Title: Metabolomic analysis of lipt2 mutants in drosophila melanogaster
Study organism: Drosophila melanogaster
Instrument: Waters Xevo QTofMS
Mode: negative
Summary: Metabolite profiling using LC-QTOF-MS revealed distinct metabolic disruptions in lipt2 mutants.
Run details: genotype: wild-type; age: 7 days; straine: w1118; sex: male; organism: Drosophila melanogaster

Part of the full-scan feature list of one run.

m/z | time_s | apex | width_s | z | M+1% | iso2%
102.935 | 916 | 5.0e1 | 19 | - | - | -
553.372 | 916 | 4.1e1 | 4 | - | - | -
307.229 | 916 | 4.1e3 | 4 | - | - | -
353.235 | 916 | 2.3e2 | 3 | - | - | -
481.325 | 916 | 6.3e1 | 11 | - | - | -
200.861 | 916 | 6.1e1 | 7 | - | - | -
241.218 | 917 | 7.6e2 | 4 | 1 | 17 | -
533.461 | 917 | 1.7e2 | 3 | - | - | -
369.242 | 917 | 1.2e2 | 9 | 1 | 29 | -
219.048 | 917 | 7.7e1 | 6 | - | - | -
587.472 | 918 | 1.3e2 | 3 | - | - | -
377.281 | 918 | 1.0e2 | 6 | - | - | -
559.477 | 918 | 8.0e2 | 3 | 1 | 39 | -
281.247 | 918 | 4.9e2 | 4 | - | - | -
315.213 | 918 | 4.2e2 | 3 | 1 | 18 | 30
478.295 | 918 | 3.5e2 | 3 | 1 | 28 | -
363.234 | 918 | 1.8e2 | 3 | 1 | 21 | -
325.241 | 918 | 1.6e2 | 3 | - | - | -
459.335 | 918 | 8.1e1 | 7 | - | - | -
612.517 | 918 | 5.3e1 | 3 | - | - | -
279.234 | 919 | 1.4e4 | 3 | 1 | 21 | -
676.393 | 919 | 4.7e1 | 15 | - | - | -
267.235 | 920 | 8.0e2 | 3 | - | - | -
580.366 | 920 | 4.4e1 | 4 | - | - | -
566.350 | 920 | 4.7e1 | 5 | - | - | -
511.475 | 923 | 1.2e3 | 4 | 1 | 36 | -
301.241 | 923 | 4.0e2 | 4 | - | - | -
291.215 | 923 | 1.9e2 | 3 | - | - | -
795.599 | 923 | 1.3e2 | 18 | 1 | 58 | -
496.305 | 923 | 9.3e1 | 7 | - | - | -
715.568 | 923 | 7.8e1 | 4 | 1 | 50 | -
128.951 | 923 | 7.1e1 | 45 | - | - | -
219.046 | 923 | 6.8e1 | 8 | - | - | -
535.476 | 923 | 6.7e1 | 5 | - | - | -
389.248 | 923 | 5.4e1 | 3 | - | - | -
323.225 | 923 | 4.2e1 | 4 | - | - | -
255.234 | 923 | 1.7e4 | 4 | 1 | 20 | -
130.944 | 923 | 1.2e3 | 39 | 1 | 14 | 5
367.247 | 923 | 3.4e2 | 15 | - | - | -
369.246 | 923 | 1.3e2 | 13 | - | - | -
381.260 | 923 | 1.0e2 | 8 | 1 | 25 | -
753.554 | 923 | 7.6e1 | 15 | - | - | -
755.553 | 923 | 4.8e1 | 13 | - | - | -
745.442 | 923 | 3.9e1 | 15 | - | - | -
100.934 | 924 | 1.3e3 | 17 | 1 | 14 | -
339.235 | 924 | 9.2e2 | 4 | 1 | 25 | -
537.492 | 924 | 6.7e2 | 3 | 1 | 38 | -
495.306 | 924 | 2.8e2 | 17 | 1 | 36 | -
700.480 | 924 | 4.3e1 | 6 | - | - | -
317.228 | 925 | 3.8e2 | 4 | - | - | -
613.529 | 925 | 1.4e2 | 7 | 1 | 61 | 28
659.513 | 925 | 4.5e1 | 10 | - | - | -
498.308 | 925 | 4.3e1 | 14 | - | - | -
281.249 | 926 | 1.3e4 | 3 | 1 | 17 | -
563.504 | 926 | 9.6e2 | 3 | 1 | 40 | -
327.256 | 926 | 2.1e2 | 3 | - | - | -
319.225 | 926 | 1.2e2 | 6 | - | - | -
153.869 | 926 | 5.2e1 | 21 | - | - | -
627.544 | 926 | 4.6e1 | 3 | - | - | -
591.286 | 926 | 4.4e1 | 6 | - | - | -
200.859 | 927 | 8.4e1 | 22 | - | - | -
741.589 | 927 | 7.9e1 | 6 | 1 | 70 | -
685.517 | 927 | 7.3e1 | 3 | 1 | 61 | -
614.527 | 927 | 7.0e1 | 6 | 1 | 57 | -
269.249 | 927 | 5.8e2 | 5 | 1 | 18 | -
377.272 | 927 | 1.0e2 | 14 | - | - | -
280.235 | 928 | 4.7e1 | 8 | - | - | -
253.217 | 929 | 9.2e1 | 11 | - | - | -
230.870 | 929 | 6.9e1 | 16 | - | - | -
460.333 | 929 | 5.0e1 | 20 | - | - | -
377.276 | 930 | 1.1e2 | 12 | - | - | -
391.288 | 930 | 1.9e2 | 12 | 1 | 27 | 16
389.290 | 930 | 1.5e2 | 4 | - | - | -
295.263 | 930 | 1.2e2 | 6 | - | - | -
738.509 | 930 | 8.8e1 | 8 | 1 | 55 | -
148.027 | 930 | 7.5e1 | 34 | - | - | -
403.267 | 931 | 1.6e2 | 5 | 1 | 33 | -
375.276 | 931 | 9.1e1 | 6 | - | - | -
200.098 | 931 | 8.0e1 | 12 | - | - | -
439.244 | 931 | 5.6e1 | 10 | - | - | -
449.275 | 931 | 4.9e1 | 6 | - | - | -
220.084 | 932 | 7.4e1 | 63 | 1 | 14 | -
405.303 | 932 | 5.8e1 | 11 | - | - | -
135.895 | 934 | 7.4e1 | 34 | - | - | -
369.242 | 934 | 5.3e1 | 8 | - | - | -
615.538 | 934 | 9.7e1 | 7 | 1 | 43 | 17
153.870 | 934 | 4.7e1 | 9 | - | - | -
132.901 | 934 | 3.9e1 | 8 | - | - | -
283.264 | 935 | 8.8e3 | 5 | 1 | 22 | -
567.536 | 935 | 6.0e2 | 5 | 1 | 48 | 9
329.270 | 935 | 2.5e2 | 6 | 1 | 23 | -
319.243 | 935 | 1.8e2 | 5 | 1 | 21 | 33
367.242 | 935 | 1.3e2 | 5 | - | - | -
675.390 | 935 | 1.1e2 | 9 | - | - | -
769.372 | 935 | 5.3e1 | 14 | - | - | -
797.596 | 935 | 4.8e1 | 6 | - | - | -
155.866 | 935 | 3.9e1 | 8 | - | - | -
136.892 | 936 | 2.1e2 | 36 | - | - | -
674.397 | 936 | 1.1e2 | 8 | - | - | -
217.050 | 936 | 9.7e1 | 11 | - | - | -
381.261 | 936 | 8.1e1 | 4 | - | - | -
743.595 | 936 | 6.5e1 | 7 | - | - | -
112.986 | 937 | 4.0e1 | 34 | - | - | -
134.895 | 937 | 5.7e2 | 36 | - | - | -
688.492 | 938 | 2.0e2 | 14 | 1 | 43 | -
309.282 | 938 | 1.5e2 | 5 | 1 | 28 | 9
200.857 | 939 | 8.2e1 | 13 | - | - | -
230.869 | 941 | 6.7e1 | 25 | - | - | -
200.860 | 943 | 7.9e1 | 6 | - | - | -
299.237 | 943 | 4.6e1 | 7 | - | - | -
717.477 | 944 | 4.2e1 | 5 | - | - | -
403.268 | 945 | 3.3e2 | 4 | - | - | -
439.241 | 945 | 5.8e1 | 6 | 1 | 37 | -
831.499 | 946 | 1.2e2 | 4 | - | - | -
743.604 | 946 | 9.0e1 | 5 | - | - | -
405.298 | 946 | 6.8e1 | 8 | - | - | -
199.168 | 946 | 6.7e1 | 10 | - | - | -
776.541 | 946 | 5.6e1 | 8 | - | - | -
459.327 | 946 | 7.1e2 | 4 | 1 | 35 | 7
505.333 | 946 | 4.9e2 | 4 | 1 | 39 | 8
281.248 | 946 | 1.1e2 | 59 | - | - | -
256.236 | 946 | 6.8e1 | 13 | - | - | -
919.665 | 946 | 6.7e1 | 3 | - | - | -
519.350 | 947 | 2.7e2 | 4 | 1 | 36 | 12
417.324 | 948 | 2.0e2 | 6 | 1 | 26 | 6
204.088 | 948 | 9.1e1 | 12 | - | - | -
395.286 | 948 | 6.0e1 | 5 | - | - | -
417.319 | 948 | 2.2e2 | 5 | 1 | 23 | 6
393.281 | 948 | 1.1e2 | 5 | - | - | -
857.514 | 949 | 1.1e2 | 5 | 1 | 57 | 19
782.504 | 952 | 5.1e1 | 6 | - | - | -
783.493 | 952 | 4.0e1 | 4 | - | - | -
459.326 | 953 | 2.9e3 | 5 | 1 | 37 | -
311.295 | 953 | 3.0e2 | 7 | 1 | 23 | -
714.508 | 953 | 2.1e2 | 8 | - | - | -
769.500 | 953 | 1.2e2 | 3 | - | - | -
307.228 | 953 | 1.1e2 | 69 | - | - | -
549.359 | 953 | 5.3e1 | 4 | 1 | 42 | -
772.631 | 953 | 4.6e1 | 5 | - | - | -
495.304 | 954 | 1.1e3 | 6 | 1 | 38 | 38
956.639 | 954 | 6.3e1 | 5 | - | - | -
549.353 | 954 | 5.0e1 | 8 | 1 | 45 | -
819.640 | 954 | 4.5e1 | 6 | 1 | 45 | -
499.314 | 954 | 4.3e1 | 4 | - | - | -
505.334 | 955 | 9.1e2 | 4 | 1 | 36 | 8
833.516 | 955 | 8.0e2 | 4 | 1 | 53 | -
919.663 | 955 | 4.4e2 | 4 | 1 | 69 | -
519.349 | 955 | 4.0e2 | 5 | 1 | 34 | 11
279.235 | 955 | 1.6e2 | 9 | - | - | -
200.097 | 955 | 1.5e2 | 7 | 1 | 14 | 57
204.089 | 955 | 9.3e1 | 29 | - | - | -
405.303 | 955 | 8.6e1 | 7 | - | - | -
744.606 | 955 | 6.0e1 | 5 | - | - | -
716.553 | 955 | 5.8e1 | 4 | - | - | -
796.599 | 955 | 4.0e1 | 15 | - | - | -
820.639 | 955 | 3.9e1 | 6 | - | - | -
199.170 | 955 | 6.7e1 | 15 | - | - | -
253.217 | 955 | 6.4e1 | 12 | - | - | -
816.570 | 955 | 4.7e1 | 5 | 1 | 44 | -
227.203 | 955 | 3.9e1 | 22 | - | - | -
753.549 | 955 | 3.8e1 | 13 | - | - | -
758.497 | 958 | 7.6e1 | 6 | - | - | -
128.948 | 958 | 4.4e1 | 8 | - | - | -
859.529 | 960 | 1.1e2 | 4 | 1 | 47 | -
745.482 | 960 | 7.7e1 | 7 | - | - | -
112.986 | 963 | 5.5e1 | 26 | - | - | -
802.560 | 963 | 5.2e1 | 17 | - | - | -
660.435 | 964 | 1.2e2 | 7 | 1 | 57 | -
519.342 | 964 | 4.8e1 | 3 | 1 | 45 | -
663.428 | 964 | 3.9e1 | 6 | - | - | -
460.325 | 965 | 4.1e1 | 9 | - | - | -
164.020 | 965 | 4.1e1 | 52 | - | - | -
256.238 | 966 | 4.9e1 | 12 | - | - | -
230.868 | 968 | 7.3e1 | 14 | - | - | -
253.215 | 970 | 4.9e1 | 15 | - | - | -
740.522 | 971 | 7.6e1 | 8 | 1 | 43 | -
200.856 | 971 | 6.1e1 | 7 | - | - | -
519.348 | 971 | 5.3e1 | 12 | - | - | -
664.423 | 971 | 3.8e1 | 6 | - | - | -
660.428 | 972 | 2.0e2 | 6 | 1 | 47 | 72
662.438 | 972 | 1.5e2 | 7 | - | - | -
505.335 | 972 | 1.1e2 | 5 | 1 | 33 | -
200.097 | 972 | 8.7e1 | 6 | - | - | -
202.095 | 972 | 5.1e1 | 9 | - | - | -
199.171 | 973 | 6.4e1 | 8 | - | - | -
459.326 | 976 | 9.8e2 | 5 | 1 | 32 | -
339.324 | 976 | 4.8e1 | 14 | - | - | -
256.237 | 976 | 4.9e1 | 14 | - | - | -
279.233 | 978 | 1.3e2 | 58 | - | - | -
786.526 | 978 | 5.1e1 | 6 | - | - | -
745.450 | 979 | 4.3e1 | 11 | - | - | -
148.025 | 979 | 5.9e1 | 41 | - | - | -
891.571 | 979 | 4.0e1 | 26 | - | - | -
199.169 | 980 | 5.6e1 | 25 | - | - | -
164.022 | 980 | 4.1e1 | 25 | - | - | -
597.462 | 981 | 4.0e1 | 8 | - | - | -
661.430 | 982 | 4.0e1 | 8 | - | - | -
505.334 | 983 | 2.4e2 | 5 | 1 | 38 | -
519.347 | 983 | 2.1e2 | 4 | 1 | 37 | -
522.319 | 983 | 1.4e2 | 5 | 1 | 37 | -
469.334 | 983 | 9.1e1 | 5 | 1 | 40 | -
495.303 | 983 | 6.1e2 | 6 | 1 | 36 | 39
549.363 | 983 | 4.3e1 | 6 | - | - | -
591.277 | 984 | 5.0e2 | 6 | 1 | 61 | 19
253.218 | 984 | 5.9e1 | 27 | - | - | -
128.951 | 984 | 5.2e1 | 49 | - | - | -
217.049 | 984 | 3.9e1 | 10 | - | - | -
204.091 | 985 | 5.0e1 | 8 | - | - | -
797.606 | 986 | 4.4e1 | 6 | - | - | -
141.016 | 988 | 4.2e1 | 26 | - | - | -
112.984 | 988 | 6.0e1 | 8 | - | - | -
255.231 | 990 | 2.0e2 | 6 | - | - | -
459.332 | 990 | 7.7e1 | 8 | - | - | -
279.231 | 993 | 1.1e2 | 4 | - | - | -
707.462 | 993 | 5.3e1 | 8 | 1 | 53 | -
717.495 | 994 | 1.1e2 | 8 | - | - | -
230.867 | 994 | 8.8e1 | 12 | - | - | -
731.508 | 994 | 7.9e1 | 6 | 1 | 57 | -
200.858 | 995 | 1.2e2 | 46 | - | - | -
796.594 | 995 | 4.5e1 | 15 | - | - | -
204.087 | 997 | 4.1e1 | 5 | - | - | -
220.085 | 998 | 6.0e1 | 15 | - | - | -
796.601 | 998 | 5.1e1 | 6 | - | - | -
797.600 | 998 | 4.9e1 | 6 | - | - | -
892.568 | 999 | 4.9e1 | 9 | 1 | 58 | -
148.029 | 999 | 4.5e1 | 13 | - | - | -
745.457 | 1000 | 4.3e1 | 8 | - | - | -
795.602 | 1000 | 7.7e1 | 9 | - | - | -
256.237 | 1001 | 4.5e1 | 22 | - | - | -
495.302 | 1004 | 9.8e2 | 6 | 1 | 39 | 40
459.327 | 1004 | 4.1e2 | 7 | 1 | 36 | -
591.277 | 1004 | 1.1e2 | 6 | 1 | 52 | -
505.333 | 1004 | 8.4e1 | 5 | 1 | 49 | -
716.530 | 1004 | 7.7e1 | 9 | - | - | -
522.318 | 1004 | 5.2e1 | 6 | - | - | -
296.070 | 1004 | 3.8e1 | 6 | - | - | -
522.323 | 1004 | 6.6e1 | 4 | - | - | -
253.215 | 1004 | 5.6e1 | 25 | - | - | -
204.088 | 1005 | 4.9e1 | 4 | - | - | -
281.246 | 1009 | 8.2e1 | 11 | - | - | -
735.453 | 1009 | 5.0e1 | 25 | - | - | -
699.479 | 1009 | 4.1e1 | 23 | - | - | -
230.869 | 1010 | 9.1e1 | 15 | - | - | -
281.250 | 1011 | 8.0e1 | 10 | - | - | -
660.463 | 1011 | 8.4e1 | 7 | - | - | -
284.269 | 1012 | 6.1e1 | 11 | - | - | -
199.169 | 1012 | 5.9e1 | 18 | - | - | -
796.600 | 1012 | 4.7e1 | 6 | - | - | -
230.865 | 1013 | 6.4e1 | 8 | - | - | -
745.461 | 1013 | 5.3e1 | 15 | - | - | -
131.945 | 1014 | 7.0e1 | 10 | - | - | -
902.576 | 1014 | 4.0e1 | 10 | - | - | -
307.227 | 1016 | 8.6e1 | 10 | - | - | -
795.588 | 1016 | 7.7e1 | 8 | - | - | -
797.596 | 1016 | 4.5e1 | 20 | - | - | -
136.889 | 1017 | 5.8e1 | 7 | - | - | -
89.024 | 1018 | 3.1e2 | 85 | - | - | -
72.945 | 1018 | 6.0e1 | 9 | - | - | -
132.870 | 1018 | 5.8e1 | 8 | - | - | -
686.478 | 1019 | 1.2e2 | 6 | - | - | -
70.947 | 1019 | 7.5e1 | 9 | - | - | -
127.001 | 1021 | 1.3e3 | 4 | 1 | 4 | -
112.985 | 1021 | 2.1e2 | 5 | - | - | -
699.479 | 1021 | 1.9e2 | 6 | - | - | -
116.972 | 1021 | 1.2e2 | 3 | - | - | -
141.015 | 1021 | 4.6e3 | 3 | - | - | -
305.023 | 1021 | 7.1e2 | 3 | - | - | -
223.019 | 1021 | 5.3e2 | 4 | - | - | -
387.027 | 1021 | 4.4e2 | 2 | - | - | -
59.016 | 1021 | 3.5e2 | 5 | 1 | 4 | -
141.225 | 1021 | 2.4e2 | 3 | - | - | -
142.022 | 1021 | 2.3e2 | 3 | - | - | -
209.004 | 1021 | 1.9e2 | 3 | - | - | -
650.976 | 1021 | 8.2e1 | 3 | - | - | -
320.997 | 1022 | 4.7e2 | 3 | - | - | -
403.000 | 1022 | 4.1e2 | 3 | - | - | -
418.974 | 1022 | 2.7e2 | 3 | - | - | -
500.977 | 1022 | 2.2e2 | 2 | - | - | -
388.986 | 1022 | 2.0e2 | 3 | - | - | -
306.981 | 1022 | 1.7e2 | 4 | - | - | -
598.953 | 1022 | 1.3e2 | 3 | - | - | -
486.968 | 1022 | 1.2e2 | 3 | - | - | -
568.967 | 1022 | 1.1e2 | 3 | - | - | -
666.947 | 1022 | 1.0e2 | 3 | - | - | -
664.985 | 1022 | 9.9e1 | 3 | - | - | -
224.980 | 1022 | 6.4e1 | 4 | - | - | -
156.990 | 1023 | 7.9e2 | 4 | - | - | -
238.994 | 1023 | 1.9e2 | 3 | - | - | -
336.972 | 1023 | 1.6e2 | 4 | - | - | -
516.950 | 1023 | 1.1e2 | 3 | - | - | -
420.947 | 1023 | 9.0e1 | 3 | - | - | -
158.992 | 1023 | 8.1e1 | 5 | - | - | -
532.926 | 1023 | 4.4e1 | 4 | - | - | -
142.976 | 1023 | 1.9e2 | 5 | - | - | -
299.004 | 1025 | 8.5e1 | 4 | - | - | -
284.992 | 1025 | 8.2e1 | 5 | - | - | -
187.010 | 1025 | 6.7e1 | 6 | - | - | -
314.980 | 1025 | 5.6e1 | 4 | - | - | -
188.971 | 1027 | 1.9e2 | 9 | - | - | -
201.024 | 1027 | 9.5e1 | 7 | 1 | 21 | -
220.997 | 1027 | 4.8e1 | 5 | - | - | -
359.013 | 1027 | 4.4e1 | 6 | - | - | -
217.002 | 1028 | 1.6e3 | 6 | 1 | 8 | 3
202.987 | 1028 | 7.9e2 | 7 | 1 | 6 | -
374.990 | 1028 | 5.4e2 | 5 | - | - | -
360.977 | 1028 | 4.0e2 | 5 | - | - | -
532.979 | 1028 | 1.8e2 | 4 | - | - | -
346.960 | 1028 | 1.8e2 | 6 | - | - | -
504.951 | 1028 | 8.5e1 | 4 | - | - | -
676.956 | 1028 | 7.8e1 | 5 | - | - | -
630.955 | 1028 | 5.4e1 | 6 | - | - | -
616.949 | 1028 | 5.1e1 | 7 | - | - | -
458.954 | 1028 | 4.9e1 | 8 | - | - | -
533.964 | 1028 | 4.6e1 | 4 | - | - | -
774.932 | 1028 | 4.5e1 | 4 | - | - | -
332.945 | 1028 | 4.8e1 | 7 | - | - | -
389.968 | 1029 | 5.7e1 | 9 | - | - | -
384.941 | 1030 | 3.9e1 | 3 | - | - | -
398.955 | 1030 | 5.0e1 | 11 | - | - | -
226.952 | 1030 | 4.4e1 | 3 | - | - | -
243.969 | 1030 | 4.2e1 | 5 | - | - | -
231.978 | 1034 | 1.3e2 | 12 | - | - | -
203.951 | 1034 | 4.2e1 | 5 | - | - | -
173.973 | 1035 | 4.5e1 | 13 | - | - | -
243.971 | 1035 | 3.9e1 | 7 | - | - | -
182.963 | 1036 | 1.7e2 | 15 | - | - | -
184.959 | 1037 | 1.1e2 | 12 | - | - | -
244.966 | 1037 | 1.5e2 | 13 | 1 | 13 | -
184.961 | 1037 | 1.3e2 | 9 | - | - | -
240.969 | 1038 | 3.9e2 | 18 | 1 | 7 | 63
226.953 | 1038 | 1.2e2 | 12 | - | - | -
186.959 | 1038 | 8.2e1 | 16 | - | - | -
168.948 | 1038 | 6.8e1 | 13 | - | - | -
216.927 | 1038 | 5.8e1 | 13 | - | - | -
230.951 | 1039 | 5.6e1 | 15 | - | - | -
124.960 | 1039 | 4.5e1 | 11 | - | - | -
228.950 | 1039 | 6.7e1 | 11 | - | - | -
218.923 | 1043 | 4.9e1 | 5 | - | - | -
218.925 | 1048 | 4.4e1 | 7 | - | - | -
244.970 | 1052 | 4.9e1 | 4 | - | - | -
181.073 | 1072 | 4.5e1 | 25 | - | - | -
142.975 | 1079 | 6.2e1 | 52 | - | - | -
240.969 | 1080 | 5.7e1 | 23 | - | - | -
142.973 | 1082 | 6.1e1 | 7 | - | - | -
127.001 | 1084 | 5.7e1 | 88 | - | - | -
181.071 | 1093 | 5.2e1 | 48 | - | - | -
156.990 | 1100 | 1.7e2 | 80 | 1 | 5 | 10
141.016 | 1111 | 1.5e2 | 81 | - | - | -
142.974 | 1120 | 4.8e1 | 11 | - | - | -
116.970 | 1132 | 4.4e1 | 8 | - | - | -
142.975 | 1135 | 3.8e1 | 22 | - | - | -
110.901 | 1139 | 4.1e1 | 20 | - | - | -
92.929 | 1157 | 3.9e1 | 53 | - | - | -
108.902 | 1159 | 6.9e1 | 53 | - | - | -
116.928 | 1168 | 1.1e2 | 90 | - | - | -
132.945 | 1186 | 3.8e1 | 14 | - | - | -
127.001 | 1194 | 4.3e1 | 20 | - | - | -
